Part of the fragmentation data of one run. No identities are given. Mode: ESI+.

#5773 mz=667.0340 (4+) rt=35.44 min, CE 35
331.0636   26
623.1086   38
627.3546   358
631.5428   598
658.7834   101
735.5893   57
740.7903   145
741.4447   377
742.2717   68
773.8726   169
774.8129   51
779.3443   1000
780.0878   621
780.9447   46
813.2141   127
829.9991   32
835.4001   72
836.0518   206
841.3642   846
841.9774   678
842.5908   229
860.6538   219
861.6638   27
996.5071   31
1053.7633   43
1915.7279   34
1934.1508   56
1945.5204   58
1968.9202   57
1975.4979   58
1976.7882   57
1977.8865   35
1984.6185   35
1985.8685   47
1997.9374   53
1999.2970   105

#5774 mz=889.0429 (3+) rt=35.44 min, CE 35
699.2215   107
740.9570   179
779.1963   103
813.2827   293
835.3824   110
841.8947   293
845.5832   228
851.3752   139
872.1266   109
874.2722   235
875.0134   130
877.2752   146
877.9153   478
996.2906   243
1039.2963   328
1047.5339   260
1048.2664   421
1051.0188   251
1101.9747   279
1102.5828   333
1103.2059   147
1110.8280   968
1111.7236   378
1159.8794   236
1162.5071   102
1168.2593   476
1169.0374   126
1205.3135   133
1218.9061   1000
1219.7031   410
1944.6829   154
1954.9025   155
1975.1749   105
1988.3533   923
1989.8401   140
1992.1493   136

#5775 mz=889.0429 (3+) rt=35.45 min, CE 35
446.3047   100
741.0180   171
813.1708   211
836.1366   193
841.4253   329
860.5124   91
870.2578   100
871.7303   105
874.4998   180
877.8764   645
878.6406   104
1039.2390   241
1040.2285   98
1047.3611   135
1048.1292   431
1051.0248   532
1053.8489   134
1101.9663   198
1102.7925   264
1110.7976   1000
1111.5941   544
1159.5508   119
1160.3950   172
1168.3680   367
1169.1884   156
1209.8459   227
1218.8739   903
1219.7424   438
1887.4729   161
1933.6886   140
1947.1780   244
1947.8221   156
1952.5070   545
1966.4601   99
1976.1891   548
1992.7875   135

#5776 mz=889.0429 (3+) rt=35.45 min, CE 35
698.8588   111
740.9494   178
812.9960   203
835.5930   155
841.3492   154
845.5632   141
860.3018   111
869.0181   116
872.1552   134
874.7521   127
877.6100   581
1038.9021   175
1039.7036   143
1047.7271   315
1082.0674   107
1102.2852   414
1110.8319   1000
1159.3601   131
1160.2070   117
1168.3206   289
1204.7648   140
1209.8909   270
1218.8372   896
1905.8121   111
1927.1256   176
1960.0297   100
1962.7761   321
1964.1833   114
1971.6676   221
1973.2255   146
1977.2795   183
1981.6282   124
1986.3800   219
1988.7185   174
1993.3708   249
1999.0482   241

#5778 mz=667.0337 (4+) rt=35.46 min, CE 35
331.1057   26
622.9042   34
627.1596   191
627.8210   38
631.5368   418
654.5218   36
698.9772   25
735.5827   38
741.1490   350
742.1675   28
773.5670   109
774.2177   38
779.6235   1000
807.3840   21
813.1760   47
835.5643   116
836.2607   66
841.3759   599
842.0419   460
860.5190   159
861.3067   32
1851.3191   22
1950.1244   37
1954.9285   52
1966.4236   46
1986.7167   348
1988.5876   24
1997.5305   149
1999.9563   71

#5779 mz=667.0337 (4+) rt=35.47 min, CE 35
331.0869   21
622.8347   21
627.3303   246
631.0854   51
631.6967   363
658.5490   22
698.9308   32
735.4777   46
741.0525   283
741.9828   130
773.8089   163
774.6484   43
779.5104   1000
780.4413   194
797.8992   24
813.1898   40
813.9347   23
829.8854   23
835.8942   150
837.1721   31
841.3300   513
842.0731   752
855.0263   27
860.6465   195
1053.8843   22
1877.7579   22
1890.7352   28
1921.2015   44
1931.9265   36
1933.1307   65
1969.4769   337
1985.1554   56
1986.4550   103
1990.0472   116
1996.5834   38
1998.6823   54

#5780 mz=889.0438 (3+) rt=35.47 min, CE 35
740.9374   132
813.3044   191
835.6392   231
841.2736   141
842.2399   107
845.3416   159
851.4223   147
874.0743   115
877.9910   680
996.2230   172
1039.2883   156
1047.9846   441
1048.7650   143
1051.0159   249
1082.7539   111
1102.3167   426
1103.1637   191
1110.8665   1000
1111.8579   410
1159.8113   270
1162.3361   117
1168.3112   343
1169.2465   171
1204.9060   114
1209.9521   181
1210.7783   141
1218.8361   865
1219.8927   396
1925.2737   262
1943.3489   127
1944.8357   320
1953.6591   203
1970.5267   410
1980.6681   400
1983.6490   272
1994.1781   188

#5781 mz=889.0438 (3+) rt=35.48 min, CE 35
740.9339   144
807.5748   92
813.1822   174
835.5419   309
836.3669   116
841.5620   242
845.1838   156
851.4221   86
872.2012   93
874.4716   190
877.7272   564
996.3214   161
1039.2653   108
1047.6509   255
1048.3687   298
1050.9148   111
1054.7816   118
1082.4771   139
1101.9286   190
1102.7354   308
1110.8623   1000
1111.7128   247
1159.8237   168
1162.4404   97
1168.3171   364
1169.2185   84
1210.3020   144
1218.9128   702
1219.8062   233
1883.5377   164
1944.9608   423
1960.4425   112
1971.2943   483
1978.4447   130
1981.4231   292
1997.5289   681

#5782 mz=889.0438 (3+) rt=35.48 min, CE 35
446.1016   56
741.1004   99
812.9199   127
829.9383   64
835.6729   224
841.2829   158
845.1000   120
851.1836   60
859.4102   74
860.3342   60
871.7086   62
874.1457   118
877.6885   354
996.2617   109
1039.0884   161
1047.5244   131
1048.2659   111
1102.2582   352
1110.8013   1000
1159.4849   116
1160.1001   63
1168.2971   332
1209.6973   130
1218.5895   354
1219.2617   435
1894.7731   107
1934.2810   322
1953.1495   245
1968.3873   237
1981.8303   293
1983.8510   127
1985.3978   246
1988.7615   121
1991.5354   93
1995.9890   78
1999.7664   99

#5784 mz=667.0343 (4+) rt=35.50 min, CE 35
627.2956   186
631.5768   385
645.5311   29
658.7750   25
699.0921   26
735.4865   39
740.7747   68
741.5778   285
773.9984   64
779.7009   1000
807.3239   24
813.1331   51
835.5947   93
836.4225   78
841.3870   538
842.1092   551
860.6453   141
861.6038   42
1816.2639   22
1927.6775   45
1962.4557   63
1966.8112   38
1981.4333   29
1983.5895   89
1995.4426   30

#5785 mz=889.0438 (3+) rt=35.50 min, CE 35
813.0411   89
841.5670   179
845.3896   91
874.2493   167
877.4632   177
878.3997   172
1039.9805   116
1048.8469   111
1050.9467   117
1101.9897   107
1102.9601   99
1110.7659   487
1111.5054   150
1160.2642   102
1168.3425   197
1169.1797   96
1218.4906   166
1219.3389   348
1838.0021   96
1898.7845   218
1908.2488   171
1917.2848   1000
1926.1205   277
1949.6718   196
1960.4506   128
1962.0162   97
1968.5251   112
1971.0071   144
1982.6033   344
1984.8741   123
1988.1243   780
1990.4164   238
1994.5759   259
1995.3708   307
1996.2257   296
1998.3978   113

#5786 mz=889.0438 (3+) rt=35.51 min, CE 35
740.9169   188
807.0623   92
812.9238   176
835.5722   171
841.3564   175
845.2136   115
851.3660   67
868.6176   109
874.0034   85
874.7654   128
877.6257   393
996.3533   119
1038.8877   129
1039.6838   59
1047.5956   244
1048.3119   120
1053.4707   64
1082.2288   66
1102.1779   425
1110.7540   1000
1159.5114   64
1160.1370   121
1162.0624   93
1168.1219   98
1168.7838   142
1204.4160   68
1209.9465   89
1218.8607   675
1861.7859   258
1916.0358   59
1925.6541   63
1944.1320   141
1961.7972   141
1976.4027   65
1979.6722   69
1997.6566   196

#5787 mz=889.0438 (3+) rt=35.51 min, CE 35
446.2452   109
741.1919   157
813.1441   236
835.8369   242
841.6227   295
845.4285   196
860.4891   85
871.9311   132
874.3595   206
877.4538   303
878.3196   470
996.2431   113
997.2983   95
1038.9680   170
1039.7961   186
1047.8032   511
1048.7328   194
1050.8706   184
1082.7924   111
1102.3280   419
1103.2909   327
1110.8464   1000
1111.8181   663
1159.5825   166
1160.4545   165
1163.2188   87
1168.3273   355
1169.2163   178
1205.7498   87
1210.0024   151
1218.8042   671
1219.7485   624
1929.0839   217
1960.5629   116
1967.2473   164
1999.5424   96

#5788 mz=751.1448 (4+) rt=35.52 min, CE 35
720.2776   370
724.4742   647
728.9836   915
730.1584   545
733.1912   562
734.2223   353
736.7573   380
737.5974   548
738.5308   380
804.2283   478
804.9119   271
844.2541   389
852.9722   351
858.9995   1000
879.4257   577
880.1337   425
922.9091   277
929.0461   737
945.0383   331
994.6345   630
995.5478   539
1885.9625   440
1915.7716   820
1921.3524   574
1922.4847   391
1943.1893   271
1945.0520   328
1946.4635   343
1958.3822   863
1970.9880   386
1971.9845   445
1978.8568   403
1985.1725   340
1987.4026   915
1999.2911   353
1999.9481   254

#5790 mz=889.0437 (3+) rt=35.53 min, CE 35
741.1754   112
807.4168   141
813.3151   109
836.1831   156
841.8128   146
845.6349   177
851.7912   133
866.5657   117
874.4993   107
877.0416   107
877.9606   278
1039.3920   137
1048.1317   326
1050.7375   168
1051.6819   129
1102.8372   184
1111.0825   639
1112.1588   206
1160.0372   209
1162.6378   130
1168.5507   173
1219.0598   519
1219.8022   358
1220.6245   140
1896.8712   141
1931.7196   264
1935.2087   234
1938.4725   171
1967.1136   1000
1979.0085   156
1979.7828   110
1984.9857   248
1990.2130   270
1993.8915   213
1996.5096   162
1997.2198   320

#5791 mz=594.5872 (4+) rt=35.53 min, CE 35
428.3168   35
512.0543   69
533.3795   52
540.3833   165
567.9957   29
572.5051   1000
573.3694   51
580.1922   27
582.1316   37
583.2136   35
650.3303   587
661.1575   60
664.1933   50
682.9145   45
714.2058   45
720.5328   665
725.3237   34
762.9858   137
1015.8579   40
1871.3527   97
1888.7722   42
1905.9490   190
1924.8180   85
1927.4905   31
1938.6410   64
1940.7273   60
1951.0045   29
1951.8572   36
1956.7352   53
1969.2594   35
1973.7916   35
1982.4176   28
1984.2581   35
1987.0846   67
1991.6042   48
1994.7877   55

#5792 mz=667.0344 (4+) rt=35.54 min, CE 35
623.0065   28
627.2706   236
628.3025   60
630.8264   42
631.6218   368
632.5773   39
658.9773   80
722.4439   24
735.5963   23
741.2528   202
741.9501   169
773.5241   33
774.3478   122
779.3413   307
779.9771   1000
781.0353   78
807.8613   34
813.2390   42
813.9985   42
836.0737   208
837.0696   31
841.6480   823
842.3962   567
843.8417   26
860.8184   181
861.7336   33
1877.4655   37
1917.9882   35
1928.0173   40
1947.0526   122
1953.6613   32
1979.2911   64
1985.8834   71
1986.7517   55
1987.5966   146
1990.5632   42

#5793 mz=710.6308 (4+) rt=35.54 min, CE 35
428.3236   83
483.8500   63
649.4800   73
652.2264   124
656.4241   198
660.7703   118
681.6565   62
684.1609   252
688.5974   1000
689.6689   104
692.1938   89
693.0947   109
696.0417   67
697.0413   79
700.1577   71
763.1647   73
799.0865   161
804.9924   929
849.7128   66
857.1653   79
869.0630   210
875.1137   859
876.1314   68
892.9864   90
917.6440   82
1904.6349   86
1950.9554   154
1952.8064   65
1956.9280   88
1968.7921   127
1974.7159   84
1981.4545   62
1983.9845   124
1988.6661   61
1989.9661   143
1998.7992   71

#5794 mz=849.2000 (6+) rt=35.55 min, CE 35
817.9714   216
820.3325   203
821.6252   197
824.5284   640
825.2730   262
831.5831   277
835.6836   297
837.2589   380
839.1132   273
950.1343   192
957.7451   294
959.4233   495
961.1638   453
962.1924   786
964.4096   649
965.0146   1000
966.0895   192
969.2371   262
972.0197   207
983.9996   365
984.6232   314
985.8672   374
989.3345   561
990.0053   610
995.9315   218
999.2876   344
1202.0209   193
1221.8054   340
1835.7611   345
1917.5531   352
1933.4539   209
1961.9812   662
1980.2219   289
1982.1344   193
1992.2756   483
1997.0417   416

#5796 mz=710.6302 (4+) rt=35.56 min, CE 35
428.3113   41
483.8917   52
528.4305   47
628.3447   50
649.6595   85
652.0081   35
656.5103   139
660.6586   78
679.4185   54
684.0793   176
688.6249   1000
689.7828   52
692.7531   119
696.3649   73
697.3047   52
698.0489   34
763.1884   33
787.1691   71
799.1050   236
805.0671   703
806.0942   36
857.2447   53
869.1008   230
875.1841   688
884.3757   36
893.2845   90
917.8801   78
973.7132   45
1868.1888   45
1927.0673   48
1957.9510   101
1962.2590   84
1983.0717   40
1984.4730   66
1986.2194   74
1996.5221   228

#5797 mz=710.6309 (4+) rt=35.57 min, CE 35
483.8038   52
628.2414   104
649.5826   61
656.4237   169
660.7336   44
682.6481   50
684.0262   166
688.5627   939
689.6249   81
698.3189   109
699.2451   44
787.4703   46
798.9416   219
805.0357   1000
857.0058   67
869.0884   177
875.0287   799
875.8430   85
883.8869   50
893.2944   68
917.8386   95
1782.1771   126
1881.3536   44
1909.5909   151
1916.6476   57
1928.1788   168
1931.4056   102
1942.4891   333
1943.6510   339
1952.0006   83
1960.9553   54
1968.6405   56
1969.6882   92
1974.1439   615
1978.7786   56
1994.6995   60

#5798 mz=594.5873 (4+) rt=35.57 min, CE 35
512.2015   51
531.7211   51
533.4583   89
540.4340   208
544.6528   112
567.9291   42
572.4566   1000
573.1144   99
574.0263   73
576.4783   39
577.9987   32
579.6604   44
580.8720   38
581.7551   34
582.4745   63
583.5242   66
584.8416   58
586.1655   50
650.2127   542
660.8365   47
683.7982   37
687.1000   38
720.3813   634
763.0008   119
1871.2301   44
1887.1569   239
1904.3187   72
1907.8250   50
1928.5627   75
1942.4519   214
1949.4760   72
1953.8092   177
1959.0079   101
1988.6478   180
1996.4064   152
1998.0116   52

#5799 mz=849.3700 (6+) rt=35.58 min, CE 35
810.1364   120
820.5305   257
821.9339   270
824.3973   129
825.0648   147
829.6761   118
832.0995   112
835.2414   234
836.6779   243
838.6791   164
952.3928   153
954.8708   135
955.8725   137
957.3416   187
958.4431   212
961.2902   533
962.4627   141
964.7227   900
965.3762   511
966.4106   179
970.2383   186
973.6183   119
975.7119   140
978.9810   120
980.4016   349
983.8173   172
984.6395   165
986.2066   270
989.7289   574
993.0906   146
999.2404   143
1000.0145   128
1955.4066   213
1956.8602   1000
1976.1459   221
1988.4934   155

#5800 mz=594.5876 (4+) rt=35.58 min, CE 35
428.3281   40
437.1524   43
512.1996   79
533.3102   77
540.3388   168
544.5532   47
559.6900   40
567.4905   40
570.3415   66
572.4899   1000
573.4162   146
575.5585   44
577.3265   45
580.4781   69
584.7814   131
585.7443   106
650.2012   636
661.3467   46
664.0948   104
665.6496   56
682.6964   43
688.7556   84
720.3613   663
762.8924   84
1859.8680   45
1864.2997   42
1883.3152   236
1887.0413   45
1941.2350   45
1960.8507   46
1966.3464   114
1971.4401   82
1980.6456   117
1988.0774   304
1990.1700   41
1994.6218   931

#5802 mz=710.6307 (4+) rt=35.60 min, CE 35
428.4294   65
603.9899   72
649.6843   49
651.5510   86
656.5193   135
679.4816   57
684.1119   125
688.5557   884
689.5474   47
692.1562   106
693.1593   44
697.5081   70
763.2477   37
799.0698   194
805.0679   686
837.3627   38
869.1013   96
875.0798   566
893.1435   49
912.1182   37
917.8199   57
1762.4104   43
1859.5033   408
1861.5100   49
1878.8073   62
1900.6774   57
1901.4470   73
1929.2820   321
1933.7367   64
1945.0168   115
1958.5819   100
1984.0001   48
1985.2634   83
1989.9296   169
1995.5692   68
1996.8285   1000

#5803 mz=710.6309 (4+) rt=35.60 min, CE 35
483.9723   46
649.5748   39
656.6273   265
660.8042   56
675.3370   32
684.1109   95
688.6837   1000
690.2686   42
693.2405   38
763.6865   33
769.8958   56
777.2375   33
787.0039   53
793.4438   63
799.1915   128
805.1497   604
857.2075   59
863.2352   71
869.4312   120
875.0474   512
875.6730   197
893.3423   62
917.8007   68
1802.5663   51
1918.6901   82
1921.4484   163
1926.2360   60
1941.5930   92
1951.9900   292
1959.3719   225
1962.1526   57
1971.1571   45
1982.9581   59
1985.8578   46
1991.2693   217
1999.5414   123

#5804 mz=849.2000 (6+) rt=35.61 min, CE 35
792.3441   65
801.4100   57
817.2155   80
819.2651   58
820.6127   92
822.0134   86
834.6075   70
925.0820   56
938.1321   84
944.3770   61
945.0576   58
949.8239   84
957.6171   65
959.1035   81
965.0271   225
969.5356   55
980.5791   65
985.8279   70
989.1411   86
991.7598   59
995.9099   59
999.6538   108
1146.3207   61
1890.6077   76
1892.1853   95
1901.5878   59
1935.3685   152
1938.2371   363
1947.7164   103
1973.9388   155
1976.2633   1000
1984.2166   102
1991.8191   92
1995.0973   109
1996.2543   113
1997.6801   168

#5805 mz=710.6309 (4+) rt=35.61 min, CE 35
528.4536   66
628.4080   56
649.8676   44
656.5175   73
660.9050   64
684.1218   175
688.7119   1000
693.6757   64
701.8781   44
798.8940   90
805.1870   748
806.0761   81
857.0554   57
868.9307   76
869.6170   64
874.8416   164
875.5001   419
893.4599   106
917.9612   60
974.3835   46
1863.0134   80
1867.4313   56
1873.8357   87
1903.2745   126
1928.5076   234
1937.3514   54
1952.2244   62
1973.9218   80
1975.7677   266
1980.0704   314
1981.1893   300
1983.0310   177
1985.9280   74
1987.3961   54
1995.6422   92
1999.5421   487

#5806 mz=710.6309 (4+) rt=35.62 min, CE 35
428.2373   79
628.2075   125
649.5696   63
660.0143   64
661.9940   60
679.4708   73
683.7966   137
687.0102   68
688.4439   1000
689.8563   78
691.6854   172
692.7240   67
695.6795   64
696.5474   117
697.4968   154
698.4306   116
700.5279   62
763.4712   83
798.8825   256
804.9202   964
807.6237   74
825.6691   63
840.5370   64
857.1555   82
868.9935   303
874.8589   798
886.0733   68
893.1408   135
1904.8518   89
1932.1819   103
1952.3132   131
1969.3025   182
1981.2694   166
1990.6693   137
1998.3132   187
1999.7948   530

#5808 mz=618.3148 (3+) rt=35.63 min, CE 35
291.1518   48
555.6566   43
577.0112   45
583.0082   106
589.0953   59
590.2401   36
597.8046   79
600.1483   74
602.5045   36
603.5657   40
605.5231   56
606.5450   136
607.1885   55
609.7169   30
631.4796   29
710.6395   53
718.0052   38
724.6252   45
732.8121   68
782.1607   1000
783.0217   129
785.4271   32
796.1895   45
804.5060   39
813.3658   37
816.5601   35
825.7009   146
840.9276   54
849.3318   98
874.6780   45
882.4869   123
883.1125   546
884.0527   46
1222.3900   35
1827.1813   54
1831.0502   411

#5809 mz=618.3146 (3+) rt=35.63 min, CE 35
202.2019   31
273.8335   42
291.1736   52
503.6337   27
577.0007   38
582.8511   114
588.9454   149
595.2061   64
596.2354   30
597.6953   38
600.3005   68
601.3798   42
602.8240   76
605.1069   42
606.5082   182
607.5633   42
608.4489   36
696.7427   26
703.4375   28
707.6971   27
727.3168   24
732.4727   54
746.1141   33
773.3902   35
782.0532   1000
805.0284   25
816.3036   53
825.4852   143
826.1285   48
840.6639   28
849.0166   47
869.0411   27
873.3662   27
873.9861   25
882.4606   288
883.1643   472

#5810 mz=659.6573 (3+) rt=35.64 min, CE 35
462.8079   79
479.9685   48
485.8596   116
491.9168   203
541.1378   489
546.9180   1000
566.4594   43
575.7872   128
598.9456   56
604.9061   411
619.2267   51
629.5790   65
636.5142   65
641.4559   52
646.5382   64
647.5401   66
648.4310   56
686.7288   99
693.7548   234
728.0866   169
737.0662   146
768.8987   48
799.2590   100
819.4904   44
863.2108   299
864.0790   47
897.8533   120
906.4005   53
907.0557   53
1889.8969   142
1901.9753   96
1922.8551   116
1948.9875   117
1959.7728   49
1969.4847   44
1978.0070   192

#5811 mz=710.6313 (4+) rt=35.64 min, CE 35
501.5091   50
595.4474   65
649.7762   111
656.5123   191
660.8627   81
675.1550   53
679.5370   43
681.8024   49
684.1188   187
688.6237   1000
689.5995   87
692.6467   73
693.3570   70
697.3331   55
698.0082   52
698.7363   58
699.9874   43
787.1655   44
799.2363   247
805.0797   755
857.1642   53
863.3554   53
869.1562   361
875.2399   649
884.1454   45
893.3403   104
912.1168   63
917.8379   52
1838.6350   73
1924.9044   172
1940.4348   169
1964.9060   229
1966.5667   85
1984.7196   88
1988.5221   98
1994.2474   74

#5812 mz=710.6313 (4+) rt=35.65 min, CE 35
595.7156   134
644.7627   97
656.2134   222
679.3777   174
681.8759   118
683.9860   358
688.5284   1000
689.7569   165
692.0475   168
693.0733   95
693.8265   105
695.6346   161
696.8455   281
698.9712   160
701.0562   74
701.9013   117
799.2501   171
804.9766   683
809.1645   73
811.2188   93
822.0378   71
868.9488   222
874.9857   689
892.9992   96
911.7972   74
917.5746   103
1842.3820   81
1923.1378   71
1969.0315   183
1977.9677   381
1979.0072   197
1984.4708   71
1986.2487   150
1987.2391   105
1990.4569   441
1991.8029   79

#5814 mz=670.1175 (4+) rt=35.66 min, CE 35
428.4173   26
484.0255   29
588.3310   22
608.9776   23
615.9643   100
620.2100   45
641.2912   29
643.5308   37
648.0311   1000
649.2191   47
706.7449   41
750.9500   605
751.7560   24
758.0428   21
812.0165   76
812.6642   25
821.0775   693
839.5285   23
863.7573   64
920.1686   21
1882.1609   27
1890.4152   65
1899.1409   26
1974.8658   28
1976.4313   36
1979.9662   114
1983.5994   61
1998.2416   26
1999.4895   40

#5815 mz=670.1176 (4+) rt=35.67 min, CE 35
339.2843   21
428.3738   38
484.2970   23
528.4850   26
587.8052   62
608.9235   58
616.0801   100
620.3397   40
643.5363   40
648.0865   1000
649.5006   42
650.5703   35
751.0647   708
783.5895   27
804.5873   20
812.1096   89
821.1505   699
863.6733   70
920.6013   21
1940.5680   28
1986.8245   198
1993.3665   62

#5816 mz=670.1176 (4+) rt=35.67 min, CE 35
528.3530   30
587.5220   45
608.4045   28
609.0239   34
615.9037   97
620.2161   56
628.5786   29
640.9412   32
643.5583   28
647.9586   1000
649.3438   33
650.3433   44
651.6511   37
706.5494   33
716.4931   28
750.9147   656
767.1276   30
803.9195   31
811.8853   69
820.9443   646
839.6432   30
863.5874   46
920.3550   25
1915.7522   69
1935.2122   26
1938.8752   44
1943.9623   60
1952.0433   38
1974.8866   51
1977.8014   39
1979.4836   131
1981.0251   32
1982.7620   480
1986.6995   44
1996.8590   94
1998.0471   110

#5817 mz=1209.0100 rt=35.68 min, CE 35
628.3486   70
775.4199   75
1077.6514   27
1111.7782   46
1128.5188   84
1129.5336   50
1133.1949   31
1136.0289   29
1140.2515   1000
1141.1807   32
1179.4248   72
1191.8619   29
1196.0813   49
1196.7474   31

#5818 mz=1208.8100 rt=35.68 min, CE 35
628.4891   66
835.9922   36
1107.2727   48
1111.8438   52
1128.5789   93
1133.5302   102
1140.2153   1000
1153.7548   37
1179.4634   113
1196.2500   92

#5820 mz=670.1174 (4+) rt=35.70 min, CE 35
428.3596   20
528.4686   26
587.7840   37
609.1315   37
615.9661   106
620.3895   46
643.4454   46
648.0383   1000
750.9866   564
783.3693   25
812.1457   114
821.0234   602
863.7939   57
1927.3375   27
1946.0160   28
1971.0267   28
1988.9651   37
1992.2733   54

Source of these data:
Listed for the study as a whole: food metagenome, blank sample
Acquired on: LTQ-FT (Thermo Fisher Scientific)
Sample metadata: food: Bread; organism: food metagenome
Study: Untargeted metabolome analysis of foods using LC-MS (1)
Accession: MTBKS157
